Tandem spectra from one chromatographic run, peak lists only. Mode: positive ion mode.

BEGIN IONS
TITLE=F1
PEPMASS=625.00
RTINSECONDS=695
98.962 14
100.076 17
124.087 11
201.047 23
279.094 25
284.296 17
413.324 18
443.334 15
457.350 25
488.314 16
501.376 19
525.349 100
525.851 53
526.354 16
END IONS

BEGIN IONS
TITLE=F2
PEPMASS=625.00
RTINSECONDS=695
98.961 15
100.076 18
124.087 11
201.046 27
279.094 26
284.295 12
413.323 22
443.333 17
457.349 27
488.313 19
501.375 16
525.350 100
525.851 52
526.352 17
END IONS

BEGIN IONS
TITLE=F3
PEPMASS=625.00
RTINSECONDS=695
98.962 16
100.076 22
124.087 14
201.047 28
279.093 31
413.324 24
443.335 21
457.349 27
488.313 24
501.375 17
525.349 100
525.851 54
526.353 19
620.412 12
END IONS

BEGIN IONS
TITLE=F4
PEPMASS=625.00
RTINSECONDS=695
98.962 18
100.076 22
124.088 13
201.046 29
279.094 33
413.324 23
443.335 22
457.349 27
488.313 24
488.816 14
501.375 16
525.350 100
525.851 51
526.354 16
END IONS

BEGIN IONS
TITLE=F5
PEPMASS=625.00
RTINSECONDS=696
98.962 22
100.076 27
124.087 17
201.047 41
279.094 40
301.076 16
413.324 29
443.334 30
457.350 32
488.313 26
501.377 20
525.349 100
525.851 51
526.354 18
END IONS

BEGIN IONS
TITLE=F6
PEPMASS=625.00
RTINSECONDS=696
98.961 24
100.076 30
201.047 45
279.094 46
301.075 19
413.323 29
443.334 37
457.349 33
488.313 29
501.375 22
524.340 19
525.350 100
525.852 54
545.272 23
END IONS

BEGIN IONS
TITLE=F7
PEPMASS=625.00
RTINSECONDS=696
98.962 35
100.076 36
201.047 58
279.094 67
301.075 32
413.324 40
443.334 46
457.349 44
488.314 34
501.377 26
525.349 100
525.852 56
545.274 45
620.410 27
END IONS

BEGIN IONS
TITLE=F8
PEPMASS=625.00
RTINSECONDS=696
98.962 35
100.076 51
124.087 30
201.047 67
279.095 72
301.075 32
413.323 46
443.334 53
457.350 53
488.313 35
525.350 100
525.851 50
545.273 72
620.410 32
END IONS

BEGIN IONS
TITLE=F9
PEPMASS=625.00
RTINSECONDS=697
98.962 36
100.076 43
201.047 65
279.094 79
284.295 35
301.076 42
413.324 43
443.334 59
457.349 46
488.313 30
525.348 88
525.851 42
545.273 100
620.409 36
END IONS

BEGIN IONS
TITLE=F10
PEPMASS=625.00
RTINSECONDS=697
98.962 35
100.076 45
201.047 60
279.094 66
284.295 44
301.076 34
413.324 45
443.335 60
457.350 47
487.361 29
525.350 67
525.850 32
545.273 100
620.412 43
END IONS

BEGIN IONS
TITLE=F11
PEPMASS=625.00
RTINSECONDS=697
98.961 35
100.076 50
201.047 75
279.094 86
284.296 57
301.077 39
413.322 45
443.334 66
457.350 55
501.376 32
525.350 71
525.853 34
545.273 100
620.410 52
END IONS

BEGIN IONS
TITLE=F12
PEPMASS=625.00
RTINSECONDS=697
98.962 47
100.076 57
124.088 35
201.047 90
279.094 93
284.296 59
301.077 47
413.324 50
443.334 70
457.350 58
525.350 66
545.274 100
620.410 65
620.911 40
END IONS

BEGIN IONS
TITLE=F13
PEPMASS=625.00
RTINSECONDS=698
98.962 54
100.076 66
201.046 86
279.093 100
284.294 62
344.332 47
413.323 56
443.334 87
457.350 66
524.342 47
525.348 85
545.273 90
620.410 90
620.913 56
END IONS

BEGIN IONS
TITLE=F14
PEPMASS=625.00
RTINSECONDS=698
98.962 45
100.076 59
201.047 99
228.233 42
279.093 100
301.076 47
413.323 47
443.334 62
457.350 58
525.350 73
545.273 49
598.396 52
620.411 80
620.912 53
END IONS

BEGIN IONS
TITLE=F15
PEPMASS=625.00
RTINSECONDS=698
98.962 37
100.076 57
201.047 75
228.233 32
279.094 100
301.076 39
413.324 39
443.334 48
457.349 47
524.341 34
525.348 57
598.396 59
620.411 80
620.912 51
END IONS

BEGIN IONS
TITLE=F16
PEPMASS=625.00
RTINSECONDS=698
98.962 48
100.076 58
201.047 93
228.232 37
279.094 100
301.077 38
413.322 37
443.334 53
457.349 54
524.341 46
525.348 52
598.397 56
620.410 88
620.912 65
END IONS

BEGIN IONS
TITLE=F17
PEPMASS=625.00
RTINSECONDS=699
98.961 47
100.076 65
124.088 37
201.047 96
279.094 95
301.076 40
413.323 48
443.334 59
457.349 55
525.351 52
598.396 74
598.898 47
620.409 100
620.911 60
END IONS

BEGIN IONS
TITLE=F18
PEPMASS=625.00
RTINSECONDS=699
98.962 49
100.077 59
201.047 84
279.094 88
301.076 36
413.324 39
443.334 56
457.351 51
524.342 38
525.349 53
598.396 83
598.898 49
620.410 100
620.911 62
END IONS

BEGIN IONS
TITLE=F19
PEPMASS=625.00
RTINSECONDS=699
98.962 42
100.076 49
201.047 95
279.094 100
301.077 37
413.325 39
443.335 49
457.350 53
525.350 39
598.395 86
598.898 51
620.410 98
620.913 66
621.413 34
END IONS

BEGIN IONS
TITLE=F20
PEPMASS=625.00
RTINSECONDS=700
98.962 38
100.076 55
124.088 38
201.047 84
279.094 92
413.324 43
443.334 48
457.350 52
525.351 41
598.397 99
598.898 64
620.410 100
620.912 63
621.411 34
END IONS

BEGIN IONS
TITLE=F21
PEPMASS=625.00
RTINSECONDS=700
98.962 45
100.076 50
124.087 37
201.047 83
279.093 83
413.323 33
443.334 41
457.350 47
524.343 35
525.350 34
598.396 100
598.898 58
620.411 94
620.912 60
END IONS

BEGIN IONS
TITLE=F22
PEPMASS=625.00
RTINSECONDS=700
98.962 35
100.076 42
124.087 30
201.046 76
279.094 81
301.077 31
413.324 31
443.334 40
457.350 42
598.396 100
598.898 54
620.409 79
620.911 53
621.409 27
END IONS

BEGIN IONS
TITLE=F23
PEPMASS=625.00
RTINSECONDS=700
98.962 44
100.077 55
201.047 73
279.094 84
301.076 30
413.324 41
443.335 53
457.350 47
487.362 32
525.348 33
598.396 100
598.898 71
620.410 77
620.911 53
END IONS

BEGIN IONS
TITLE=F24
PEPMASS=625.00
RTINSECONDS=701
98.962 38
100.076 50
124.088 33
201.047 79
279.093 79
356.331 28
413.324 36
443.334 49
457.351 45
576.382 32
598.395 100
598.899 66
620.409 83
620.912 48
END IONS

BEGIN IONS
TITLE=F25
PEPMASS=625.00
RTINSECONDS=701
98.962 32
100.076 46
124.087 32
201.047 66
279.094 75
413.323 31
443.334 42
457.350 38
576.384 33
598.397 100
598.897 65
620.409 71
620.911 42
621.410 30
END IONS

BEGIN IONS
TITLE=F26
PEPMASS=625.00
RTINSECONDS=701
98.961 31
100.076 45
124.087 26
201.047 72
279.093 77
413.325 33
443.334 41
457.350 35
576.385 38
598.396 100
598.898 60
599.399 29
620.409 58
620.911 37
END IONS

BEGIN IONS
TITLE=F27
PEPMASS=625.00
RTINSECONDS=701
98.961 31
100.076 49
124.087 28
201.047 67
279.095 77
413.324 32
443.334 36
457.351 37
576.385 45
598.396 100
598.898 58
599.402 27
620.409 55
620.911 33
END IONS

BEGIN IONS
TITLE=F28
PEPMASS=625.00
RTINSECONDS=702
98.962 32
100.076 42
124.087 30
201.047 64
279.094 63
344.331 27
443.335 38
457.350 39
576.383 44
576.883 28
598.396 100
598.898 57
620.410 50
620.911 30
END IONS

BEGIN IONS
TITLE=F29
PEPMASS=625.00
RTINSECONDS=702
98.962 41
100.076 56
124.088 35
201.047 86
279.093 86
344.331 37
413.323 39
443.335 46
457.349 46
576.384 61
576.886 37
598.397 100
598.898 61
620.410 53
END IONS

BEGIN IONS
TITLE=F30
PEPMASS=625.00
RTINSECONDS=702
98.961 41
100.076 62
201.047 88
279.094 96
344.331 38
427.211 37
443.334 45
457.350 45
509.344 41
576.383 79
576.887 49
598.396 100
598.897 62
620.409 48
END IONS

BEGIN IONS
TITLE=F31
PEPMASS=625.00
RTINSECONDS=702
98.961 39
100.076 64
124.087 40
201.046 97
279.094 97
344.331 44
443.335 43
457.349 44
509.344 49
576.384 93
576.885 51
598.396 100
598.898 59
620.409 42
END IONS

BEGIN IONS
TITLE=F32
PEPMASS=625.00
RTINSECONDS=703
98.962 48
100.076 66
201.047 93
279.094 95
344.332 52
427.211 47
443.334 50
457.350 52
509.345 47
554.371 49
576.383 100
576.885 64
598.396 96
598.898 62
END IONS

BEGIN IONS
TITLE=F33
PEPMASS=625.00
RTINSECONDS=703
98.962 42
100.076 51
124.087 39
201.047 89
279.094 90
344.331 41
427.211 40
443.336 48
457.350 44
554.370 51
576.385 100
576.885 58
598.396 82
598.899 53
END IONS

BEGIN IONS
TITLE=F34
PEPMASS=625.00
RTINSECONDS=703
98.962 39
100.075 49
124.088 34
201.046 75
279.094 97
344.330 31
427.211 39
443.333 38
457.350 39
554.370 56
576.384 100
576.886 64
598.397 66
598.897 39
END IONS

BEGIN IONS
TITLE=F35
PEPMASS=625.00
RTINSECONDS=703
100.076 48
201.048 75
279.094 69
344.332 32
427.210 36
443.334 33
457.350 35
487.360 30
554.369 59
554.873 35
576.384 100
576.885 55
598.395 56
598.899 32
END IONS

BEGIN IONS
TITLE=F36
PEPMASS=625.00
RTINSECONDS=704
98.962 31
100.076 39
124.087 24
201.047 65
279.094 61
427.211 35
443.334 33
457.351 29
554.370 62
554.873 39
576.384 100
576.886 53
598.397 40
598.899 24
END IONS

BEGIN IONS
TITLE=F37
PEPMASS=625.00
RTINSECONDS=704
98.962 30
100.076 36
124.087 25
201.047 60
279.094 60
413.324 24
427.211 33
443.335 32
457.350 30
554.370 75
554.872 43
576.385 100
576.886 59
598.396 36
END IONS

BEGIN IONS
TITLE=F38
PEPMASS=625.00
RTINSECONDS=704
98.962 28
100.076 42
201.047 59
279.094 68
413.325 24
427.212 38
443.334 25
457.350 27
554.371 89
554.873 50
576.384 100
576.886 59
598.399 32
598.901 24
END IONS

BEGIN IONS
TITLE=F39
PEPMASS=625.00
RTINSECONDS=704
98.962 23
100.076 39
124.087 24
201.047 56
279.094 55
427.212 35
443.334 27
457.349 25
487.360 21
554.371 100
554.873 55
576.384 94
576.885 52
598.397 24
END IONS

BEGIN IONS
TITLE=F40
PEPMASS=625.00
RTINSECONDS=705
98.962 20
100.076 33
124.087 21
201.047 48
279.094 53
284.296 23
427.211 27
443.334 23
457.351 23
554.371 100
554.873 51
555.374 20
576.385 78
576.885 49
END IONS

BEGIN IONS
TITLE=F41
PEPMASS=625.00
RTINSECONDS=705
98.962 19
100.076 31
201.047 37
279.095 46
284.295 50
358.348 18
427.211 25
443.334 20
554.371 100
554.873 59
555.373 19
576.385 69
576.885 41
577.386 17
END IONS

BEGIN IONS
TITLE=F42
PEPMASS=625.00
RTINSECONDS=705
100.076 24
201.047 41
279.095 42
284.295 100
285.298 20
358.346 16
427.211 24
443.336 17
457.349 18
554.370 94
554.872 56
555.373 20
576.384 62
576.886 36
END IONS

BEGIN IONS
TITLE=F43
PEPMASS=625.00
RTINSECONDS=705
98.962 9
100.076 13
201.047 19
279.095 22
284.295 100
285.298 19
358.347 10
427.210 10
457.350 9
554.371 57
554.872 34
555.373 10
576.383 30
576.886 19
END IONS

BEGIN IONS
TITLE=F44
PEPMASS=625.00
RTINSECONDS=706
100.076 8
201.047 10
278.101 6
279.095 13
284.295 100
285.299 19
358.348 5
427.210 7
443.336 5
554.371 38
554.872 23
555.373 6
576.385 18
576.886 10
END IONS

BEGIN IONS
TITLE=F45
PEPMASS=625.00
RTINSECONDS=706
98.962 3
100.076 5
201.046 7
278.100 4
279.094 8
284.295 100
285.299 20
427.211 4
443.335 4
554.371 28
554.872 17
555.375 6
576.384 11
576.886 6
END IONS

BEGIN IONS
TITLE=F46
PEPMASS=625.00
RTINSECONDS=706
88.076 3
100.076 4
102.092 3
201.047 5
279.095 6
284.295 100
285.299 20
427.211 3
443.335 3
554.371 24
554.873 14
555.374 5
576.385 8
576.884 4
END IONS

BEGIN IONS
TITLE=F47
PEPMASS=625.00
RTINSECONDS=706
88.076 3
100.076 4
201.047 5
279.095 5
284.296 100
285.299 20
427.210 3
443.334 3
457.352 2
554.372 24
554.873 14
555.374 6
576.385 7
576.886 4
END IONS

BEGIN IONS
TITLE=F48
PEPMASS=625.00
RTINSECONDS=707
88.076 3
100.076 4
102.091 3
201.047 6
279.095 6
284.295 100
285.298 19
427.212 3
443.334 3
554.371 27
554.872 16
555.374 6
576.384 6
576.886 4
END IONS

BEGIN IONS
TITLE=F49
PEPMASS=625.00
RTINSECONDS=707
98.962 3
100.076 4
201.047 6
279.094 7
284.295 100
285.299 20
427.210 4
443.334 3
457.350 3
554.371 36
554.872 20
555.373 7
576.384 7
576.885 4
END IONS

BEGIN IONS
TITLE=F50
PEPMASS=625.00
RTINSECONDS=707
69.994 4
88.076 5
98.962 6
100.076 11
124.087 4
201.047 8
279.095 8
284.296 100
285.299 19
554.373 53
554.875 30
555.376 11
576.386 9
576.889 6
END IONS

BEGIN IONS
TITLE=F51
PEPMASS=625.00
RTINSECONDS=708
98.962 6
100.076 9
201.047 13
279.094 14
284.295 100
285.299 18
427.211 7
443.335 7
457.350 6
554.371 87
554.872 53
555.374 17
576.384 12
576.885 8
END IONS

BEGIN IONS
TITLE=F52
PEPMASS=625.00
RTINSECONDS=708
98.962 6
100.076 8
201.047 14
279.094 15
284.296 59
285.299 10
427.210 7
443.335 7
457.351 7
554.370 100
554.872 57
555.374 21
576.383 11
576.884 7
END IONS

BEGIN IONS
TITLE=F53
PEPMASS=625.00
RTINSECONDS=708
100.075 8
124.087 5
201.047 15
279.094 14
284.295 30
427.211 7
443.334 7
457.350 6
487.359 6
554.370 100
554.872 60
555.373 21
576.384 12
576.884 7
END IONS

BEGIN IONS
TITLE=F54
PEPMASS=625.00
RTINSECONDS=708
98.962 6
100.076 8
124.087 6
201.047 13
279.094 14
284.294 13
427.211 6
443.336 6
457.350 5
487.360 5
554.370 100
554.872 58
555.374 21
576.385 9
END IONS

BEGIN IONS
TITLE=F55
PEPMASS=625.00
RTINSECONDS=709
100.076 8
201.047 13
228.233 6
279.094 15
284.296 7
443.333 6
457.349 5
487.361 5
523.362 5
554.370 100
554.872 58
555.373 19
573.472 7
576.385 8
END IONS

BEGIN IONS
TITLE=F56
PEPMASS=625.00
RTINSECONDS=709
98.962 5
100.076 8
124.088 5
201.047 12
228.233 9
279.094 13
457.350 5
487.361 5
554.371 100
554.873 60
555.374 21
555.875 5
573.472 9
576.385 7
END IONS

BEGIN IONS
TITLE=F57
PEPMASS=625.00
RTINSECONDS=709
100.076 8
201.047 13
228.233 10
279.094 16
301.076 5
310.312 6
443.335 5
457.349 5
554.371 100
554.873 59
555.373 19
555.874 5
573.472 8
576.385 6
END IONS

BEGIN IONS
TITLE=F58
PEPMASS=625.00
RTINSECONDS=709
100.076 7
201.047 13
228.233 11
279.094 13
283.264 5
310.312 7
443.334 5
457.348 6
487.361 5
554.371 100
554.872 61
555.373 20
555.875 5
573.471 7
END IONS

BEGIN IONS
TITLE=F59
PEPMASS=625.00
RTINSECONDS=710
100.076 9
124.087 5
201.047 11
228.232 11
279.095 12
290.191 5
310.311 6
457.350 5
554.370 100
554.872 58
555.373 21
555.873 6
573.472 5
587.414 6
END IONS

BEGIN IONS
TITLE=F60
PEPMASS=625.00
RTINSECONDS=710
100.076 7
201.047 12
228.233 9
279.094 13
290.191 7
443.334 5
455.334 6
457.348 5
499.361 5
554.370 100
554.872 60
555.372 21
555.873 5
587.413 5
END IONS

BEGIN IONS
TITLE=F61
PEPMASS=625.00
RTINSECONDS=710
100.076 7
201.047 11
228.233 6
279.094 14
290.191 7
443.335 5
455.336 7
457.349 5
499.362 7
543.387 6
554.371 100
554.872 58
555.373 20
555.875 6
END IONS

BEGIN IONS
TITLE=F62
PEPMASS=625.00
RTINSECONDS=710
100.075 8
201.048 13
279.094 13
290.191 8
292.115 6
443.334 6
455.335 6
457.348 5
487.361 5
499.359 7
543.387 6
554.370 100
554.872 60
555.373 20
END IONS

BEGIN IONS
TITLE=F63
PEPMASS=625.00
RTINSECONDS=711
98.962 5
100.076 8
124.087 5
201.047 12
279.095 13
290.192 8
292.116 8
358.347 5
457.348 5
499.362 6
554.371 100
554.872 58
555.373 20
555.873 5
END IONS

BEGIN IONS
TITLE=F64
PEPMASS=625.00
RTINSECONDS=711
98.962 5
100.076 8
201.046 11
279.094 13
290.190 8
292.116 10
358.347 6
443.334 6
457.347 5
487.362 5
554.370 100
554.872 58
555.373 19
555.875 6
END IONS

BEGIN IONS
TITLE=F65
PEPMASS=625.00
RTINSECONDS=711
98.962 5
100.077 9
124.088 6
201.047 13
279.094 14
290.191 8
292.116 12
358.347 5
443.335 6
523.361 5
554.371 100
554.873 59
555.373 20
559.132 8
END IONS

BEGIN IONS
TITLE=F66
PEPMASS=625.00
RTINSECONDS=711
100.076 9
124.087 6
201.047 14
279.094 15
290.191 7
292.116 11
358.347 7
443.334 6
523.360 7
554.370 100
554.872 58
555.373 18
559.131 17
560.131 8
END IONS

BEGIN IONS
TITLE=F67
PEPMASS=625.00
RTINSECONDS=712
100.076 9
124.088 6
201.047 13
279.094 17
292.116 10
358.347 7
443.334 7
523.360 8
554.371 100
554.872 57
555.373 19
559.131 35
560.133 16
561.129 11
END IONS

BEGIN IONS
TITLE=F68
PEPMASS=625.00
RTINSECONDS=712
100.076 9
201.047 16
279.094 15
292.115 9
358.347 8
517.334 8
523.360 9
554.370 100
554.872 58
555.374 21
559.131 70
560.132 33
561.130 24
562.130 8
END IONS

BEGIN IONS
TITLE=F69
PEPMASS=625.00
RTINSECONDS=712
100.076 8
201.047 13
267.000 8
279.095 15
281.051 7
292.117 7
517.336 7
554.370 79
554.873 48
555.374 15
559.132 100
560.132 48
561.130 34
562.130 12
END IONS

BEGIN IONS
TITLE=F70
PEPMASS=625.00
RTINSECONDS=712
201.047 9
267.000 9
279.094 10
281.052 8
355.070 8
517.335 6
554.371 53
554.872 31
555.374 10
559.131 100
560.132 48
561.130 34
562.130 12
574.492 7
END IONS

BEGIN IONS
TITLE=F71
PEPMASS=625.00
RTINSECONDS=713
201.047 7
267.000 8
279.094 7
281.052 8
355.070 8
517.336 5
554.370 40
554.871 21
555.373 8
559.131 100
560.132 49
561.130 36
562.129 12
574.492 7
END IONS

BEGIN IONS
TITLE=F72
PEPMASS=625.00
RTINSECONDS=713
201.046 5
207.033 5
266.999 8
279.095 6
281.051 8
355.070 8
554.371 30
554.872 18
555.374 6
559.131 100
560.132 48
561.130 36
562.130 12
574.492 7
END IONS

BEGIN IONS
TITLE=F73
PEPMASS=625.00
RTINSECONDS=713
201.047 5
207.033 5
267.000 9
279.094 6
281.051 8
355.070 8
554.370 27
554.872 16
555.374 5
559.131 100
560.132 48
561.130 36
562.130 12
574.494 5
END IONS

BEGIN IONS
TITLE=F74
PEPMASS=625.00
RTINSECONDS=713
201.047 5
207.033 5
267.000 8
279.095 5
281.051 8
355.070 8
517.335 5
554.370 23
554.872 14
555.374 5
559.131 100
560.132 49
561.130 35
562.130 12
END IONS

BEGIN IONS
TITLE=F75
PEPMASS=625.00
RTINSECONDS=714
201.047 6
207.033 5
267.000 9
279.094 7
281.051 8
355.070 9
494.566 6
517.337 5
554.371 25
554.873 14
559.131 100
560.132 49
561.130 35
562.130 12
END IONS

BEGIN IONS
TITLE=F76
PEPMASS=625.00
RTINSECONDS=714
201.047 7
266.999 9
279.094 7
281.051 8
355.070 8
494.566 9
517.335 6
523.360 6
554.370 27
554.872 15
559.131 100
560.132 48
561.129 36
562.130 12
END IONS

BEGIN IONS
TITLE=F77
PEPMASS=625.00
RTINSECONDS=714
201.047 7
267.000 8
279.094 9
281.052 8
355.070 8
494.566 11
517.337 8
523.360 10
554.370 29
554.872 17
559.131 100
560.131 49
561.129 36
562.129 12
END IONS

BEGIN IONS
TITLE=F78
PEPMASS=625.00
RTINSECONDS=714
201.047 10
267.000 8
279.095 12
281.052 8
355.071 8
494.567 13
517.335 10
523.361 15
554.370 36
554.872 20
559.131 100
560.132 48
561.130 34
562.131 12
END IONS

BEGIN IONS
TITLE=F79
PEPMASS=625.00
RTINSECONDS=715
100.076 9
201.046 14
279.094 16
292.116 13
494.566 14
517.336 15
523.361 23
554.371 46
554.873 25
555.373 8
559.132 100
560.132 48
561.130 35
562.130 11
END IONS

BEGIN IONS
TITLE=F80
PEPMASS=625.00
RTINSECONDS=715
100.076 15
201.047 22
279.094 25
292.116 22
494.567 19
517.335 23
517.837 12
523.362 29
554.371 62
554.873 37
555.375 13
559.131 100
560.133 50
561.130 34
END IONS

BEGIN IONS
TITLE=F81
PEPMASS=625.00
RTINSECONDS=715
100.076 26
201.047 36
279.094 41
292.116 40
494.566 24
517.336 40
517.835 16
523.361 35
554.370 95
554.872 55
555.374 18
559.132 100
560.132 46
561.131 33
END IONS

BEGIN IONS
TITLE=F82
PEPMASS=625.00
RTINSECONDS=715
100.076 31
201.047 45
279.093 47
292.116 50
443.334 20
494.567 20
517.334 39
523.362 26
553.363 20
554.371 100
554.871 54
555.372 22
559.132 60
560.133 27
END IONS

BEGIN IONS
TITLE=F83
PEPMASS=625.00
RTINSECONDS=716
100.076 34
124.087 22
201.047 53
279.094 55
292.117 56
310.311 22
443.334 21
517.337 43
517.837 20
553.362 23
554.370 100
554.873 62
555.375 24
559.131 33
END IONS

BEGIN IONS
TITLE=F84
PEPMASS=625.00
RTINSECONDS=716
100.076 44
121.101 24
135.117 25
201.047 59
275.274 23
279.093 61
292.116 56
310.311 41
443.334 24
517.337 46
553.363 29
554.370 100
554.872 59
555.374 23
END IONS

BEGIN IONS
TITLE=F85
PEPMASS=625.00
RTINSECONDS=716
95.086 40
97.102 34
100.076 48
121.101 33
135.117 41
201.047 61
275.275 39
279.095 67
292.116 59
293.285 33
310.312 68
517.336 48
554.371 100
554.872 61
END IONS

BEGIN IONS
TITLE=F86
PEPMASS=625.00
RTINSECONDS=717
95.086 45
97.101 48
100.076 63
121.102 45
135.117 53
201.047 68
275.274 55
279.094 74
292.116 56
293.285 45
310.311 95
517.336 46
554.370 100
554.872 53
END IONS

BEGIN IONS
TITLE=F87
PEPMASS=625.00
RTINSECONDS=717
95.086 54
97.101 51
100.076 67
121.102 50
135.117 57
201.047 77
275.273 56
279.094 80
292.116 49
293.284 51
310.311 100
554.369 93
554.871 49
603.445 46
END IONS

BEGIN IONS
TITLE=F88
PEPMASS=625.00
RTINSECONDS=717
55.055 43
57.070 39
69.070 100
81.070 59
83.086 89
95.086 59
97.101 67
100.076 77
135.117 40
201.048 47
279.094 51
310.311 74
554.370 53
603.447 38
END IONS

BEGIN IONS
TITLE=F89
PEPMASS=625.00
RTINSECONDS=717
95.086 51
97.101 52
100.076 73
121.101 46
135.117 53
201.047 82
275.274 50
279.094 89
310.311 100
383.313 45
427.340 65
554.370 80
559.418 64
603.444 93
END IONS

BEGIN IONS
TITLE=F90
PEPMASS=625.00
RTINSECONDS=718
100.076 57
201.047 73
275.274 37
279.094 79
292.116 38
310.311 60
383.313 61
427.339 79
471.365 61
515.391 60
553.361 35
554.370 55
559.417 73
603.444 100
END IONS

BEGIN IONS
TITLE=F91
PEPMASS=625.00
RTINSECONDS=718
100.076 55
124.088 30
201.046 78
279.094 78
292.115 32
310.311 42
383.312 78
427.339 100
443.334 35
471.366 84
515.391 84
554.370 50
559.417 97
603.444 90
END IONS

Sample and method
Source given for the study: cover crops
Preparation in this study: Root exudates from hydroponic cultures; Acquity UPLC (T3 column) with Xevo G2-XS Q-TOF, positive mode, DIA acquisition.
Study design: Root exudates of 19 cover crop species grown hydroponically were profiled by LC-MS/MS in DIA mode. The design compares exudate chemistry across crop species, with three replicates per species plus QC, prep and water blanks.
Material: root exudate
Setting: hydroponic
Method: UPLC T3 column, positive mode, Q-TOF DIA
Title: CoverCrop RootExudates LCMS/MS DIA
Accession: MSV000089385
